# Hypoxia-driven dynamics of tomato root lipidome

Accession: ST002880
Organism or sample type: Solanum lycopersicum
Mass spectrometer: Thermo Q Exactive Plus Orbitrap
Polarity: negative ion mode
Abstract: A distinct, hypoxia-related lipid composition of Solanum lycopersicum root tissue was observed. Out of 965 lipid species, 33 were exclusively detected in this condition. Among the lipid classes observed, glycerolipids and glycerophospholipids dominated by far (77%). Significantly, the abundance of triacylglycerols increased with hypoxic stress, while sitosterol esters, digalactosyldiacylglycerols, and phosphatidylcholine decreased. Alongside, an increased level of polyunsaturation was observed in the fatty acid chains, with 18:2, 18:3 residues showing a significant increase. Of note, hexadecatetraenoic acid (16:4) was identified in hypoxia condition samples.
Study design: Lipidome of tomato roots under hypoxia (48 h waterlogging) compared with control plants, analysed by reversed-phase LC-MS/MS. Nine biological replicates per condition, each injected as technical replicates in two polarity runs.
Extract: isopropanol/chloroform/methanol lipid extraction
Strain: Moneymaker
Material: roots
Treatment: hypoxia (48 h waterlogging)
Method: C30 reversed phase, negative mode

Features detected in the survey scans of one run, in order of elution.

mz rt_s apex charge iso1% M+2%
212.9103 695 8.3e5 - - -
756.4823 695 5.1e5 1 49 11
786.5293 698 6.7e5 1 47 -
698.4768 708 6.1e5 1 41 12
736.4924 709 1.7e7 1 47 11
743.4871 715 2.5e6 1 44 12
766.5028 715 1.8e6 1 47 14
339.2329 717 1.0e6 1 26 5
740.4872 717 6.2e5 1 42 15
159.9778 720 7.5e5 - - -
100.9321 723 3.8e6 - - -
159.9746 723 2.6e6 1 10 1
156.9800 723 1.2e6 1 4 7
845.5185 725 1.8e6 1 47 13
758.5424 727 1.9e7 1 45 12
872.5197 727 3.3e6 1 68 22
826.5300 727 1.2e6 1 44 14
712.5346 727 1.1e6 1 43 15
117.9177 728 5.2e5 - - -
158.9744 730 2.3e7 - - -
115.9193 730 1.8e7 - - -
116.9195 730 2.1e6 - - -
160.9728 730 6.7e5 1 4 -
114.9327 730 5.2e5 - - -
144.9223 731 1.0e7 1 1 -
116.9271 731 9.7e6 - - -
132.9222 731 5.8e6 - - -
117.9273 731 1.1e6 - - -
133.9223 731 6.4e5 1 10 -
142.9278 731 5.3e5 - - -
112.9842 738 2.5e7 1 2 -
212.9103 738 1.4e6 - - -
145.9225 738 1.2e6 1 11 -
113.9249 738 8.4e5 - - -
118.9228 738 6.0e5 - - -
117.9350 741 1.2e6 - - -
258.9007 741 1.1e6 - - -
200.8582 741 5.7e5 - - -
189.9203 741 5.7e5 - - -
101.9323 741 5.0e5 - - -
686.4767 743 8.9e5 1 46 11
149.9357 743 8.5e5 - - -
575.4351 743 7.3e5 1 30 -
116.9195 744 1.6e6 1 8 -
788.5450 749 1.5e6 1 46 -
757.5026 756 8.7e5 - - -
826.5604 758 2.0e7 1 51 14
800.5449 758 6.3e6 1 49 13
833.5185 759 8.0e6 1 49 14
100.9321 760 8.4e5 - - -
821.5426 763 1.4e6 1 54 16
742.5479 763 8.6e5 1 44 11
985.6104 764 6.6e5 1 65 19
810.5294 766 2.0e6 1 53 13
959.5948 766 7.5e5 1 58 20
784.5136 768 7.1e5 1 46 13
669.4504 768 5.3e5 1 43 -
695.4659 769 1.1e6 1 44 11
772.5581 771 3.4e6 1 46 13
758.4979 771 7.1e5 1 48 13
886.5354 772 6.2e5 1 63 21
859.5341 773 5.7e5 1 49 18
788.5449 775 9.6e5 1 52 14
116.9195 775 7.7e5 - - -
383.3531 776 1.7e6 1 26 3
116.9195 776 9.1e5 - - -
117.9350 776 6.0e5 - - -
100.9321 777 1.8e6 - - -
951.2342 780 7.6e5 1 84 77
134.8934 780 5.5e5 - - -
700.4925 788 1.2e6 1 44 13
738.5081 790 2.1e7 1 45 12
712.4924 791 8.7e6 1 44 11
745.5026 791 6.2e6 1 46 12
742.5028 792 1.9e6 1 46 12
782.6380 794 1.2e6 1 49 12
753.5418 796 9.8e5 1 40 13
117.9350 797 4.9e5 - - -
840.5761 800 1.5e6 1 54 15
847.5341 803 4.2e6 1 51 15
814.5606 804 4.4e6 1 48 14
700.4925 807 1.3e6 1 41 10
740.5466 815 3.6e6 1 43 10
116.9195 817 1.2e6 - - -
159.9778 819 4.9e5 - - -
112.9842 822 2.6e7 1 2 -
132.9222 822 4.1e6 - - -
116.9195 822 1.4e6 1 8 14
145.9225 822 9.6e5 1 10 -
117.9350 822 9.1e5 - - -
158.9744 823 1.4e7 - - -
115.9193 823 1.2e7 1 0 7
144.9223 823 7.5e6 1 1 1
116.9271 823 7.2e6 - - -
100.9322 823 3.0e6 - - -
159.9746 823 1.6e6 1 10 -
212.9103 823 9.9e5 - - -
156.9800 823 7.5e5 - - -
258.9007 823 6.4e5 - - -
113.9249 825 6.3e5 - - -
759.5182 827 1.6e6 1 46 13
752.5236 827 6.4e5 1 44 13
726.5082 830 1.6e6 - - -
132.9222 834 1.0e6 - - -
727.5116 836 7.1e5 - - -
132.9222 838 8.4e5 - - -
802.5605 839 1.9e7 1 48 13
100.9321 841 5.4e5 - - -
112.9841 842 1.0e7 - - -
688.4921 844 4.9e5 1 44 9
823.5578 845 1.3e6 1 56 15
786.5292 847 2.1e6 1 51 13
961.6103 847 1.7e6 1 53 20
112.9841 849 1.5e7 1 2 -
671.4659 851 1.1e6 1 41 -
100.9321 851 8.2e5 - - -
828.5760 852 7.4e6 1 49 15
643.5259 852 2.7e6 1 39 8
835.5343 852 8.6e5 1 46 15
575.5384 854 1.5e7 1 37 8
116.9271 854 2.0e6 - - -
574.5323 854 1.0e6 - - -
112.9841 856 2.1e7 1 2 -
689.5163 856 1.3e6 1 50 15
159.9745 856 1.1e6 - - -
216.8533 856 5.4e5 - - -
116.9195 859 8.4e5 1 8 23
116.9271 861 4.6e6 - - -
100.9321 861 1.8e6 - - -
117.9349 861 5.8e5 - - -
113.9875 862 5.0e5 - - -
797.6042 864 1.3e6 1 49 12
116.9195 866 8.2e5 - - -
721.5025 870 9.2e5 1 39 11
100.9321 872 1.1e6 - - -
714.5080 875 2.9e7 1 43 10
747.5182 877 6.8e5 - - -
116.9195 878 5.2e5 - - -
740.5237 884 2.6e6 1 47 13
816.5759 884 7.4e6 1 48 -
828.5761 892 9.1e5 1 48 15
975.6259 893 5.6e5 1 53 20
842.5916 898 1.6e6 1 55 16
709.5518 901 2.7e6 1 41 9
113.9875 906 6.3e5 - - -
116.9271 911 6.5e6 - - -
100.9321 911 2.6e6 - - -
116.9195 911 1.3e6 1 7 30
212.9103 911 9.7e5 - - -
117.9273 911 7.7e5 1 10 5
156.9799 911 6.4e5 1 4 13
735.5183 913 9.5e5 1 41 12
113.9875 913 6.5e5 - - -
116.9198 921 7.0e5 - - -
728.5236 922 1.1e7 1 45 12
740.5238 926 1.3e6 1 40 14
954.6591 928 5.1e5 1 50 16
116.9195 929 9.9e5 - - -
799.5578 931 5.7e5 1 48 18
754.5393 931 5.6e5 1 49 12
804.5760 939 5.2e6 1 49 14
116.9195 946 7.4e5 - - -
830.5917 952 3.5e6 1 52 15
433.3685 952 2.7e6 1 31 4
100.9321 958 2.7e6 - - -
113.9875 958 6.2e5 - - -
158.9744 963 1.3e7 1 3 3
144.9222 963 8.3e6 1 1 1
116.9271 963 7.7e6 - - -
159.9745 963 1.5e6 1 10 -
117.9349 963 1.0e6 - - -
118.9228 963 5.3e5 - - -
133.9223 963 5.1e5 1 9 -
115.9193 965 1.3e7 1 0 7
132.9222 965 4.3e6 - - -
116.9195 965 1.4e6 1 8 17
212.9103 965 1.4e6 - - -
145.9224 965 9.4e5 1 9 -
258.9007 965 6.1e5 - - -
113.9248 965 5.9e5 - - -
716.5237 973 2.2e6 1 41 12
742.5395 974 9.9e5 1 48 14
830.5917 976 4.0e6 1 48 13
116.9195 980 6.7e5 - - -
818.5919 986 2.3e6 1 45 14
100.9322 994 2.7e6 - - -
258.9007 997 9.1e5 - - -
116.9195 1001 1.4e6 - - -
112.9842 1002 3.0e7 1 2 -
956.6749 1010 9.3e5 1 59 21
742.5394 1012 4.2e6 1 44 12
730.5395 1021 9.5e5 1 46 11
116.9195 1025 1.5e6 - - -
113.9875 1025 6.4e5 - - -
100.9321 1026 3.3e6 - - -
112.9842 1037 2.9e7 - - -
814.5606 1041 9.0e5 1 46 13
226.9780 1052 5.1e5 1 6 -
116.9195 1055 1.7e6 - - -
100.9321 1058 3.7e6 - - -
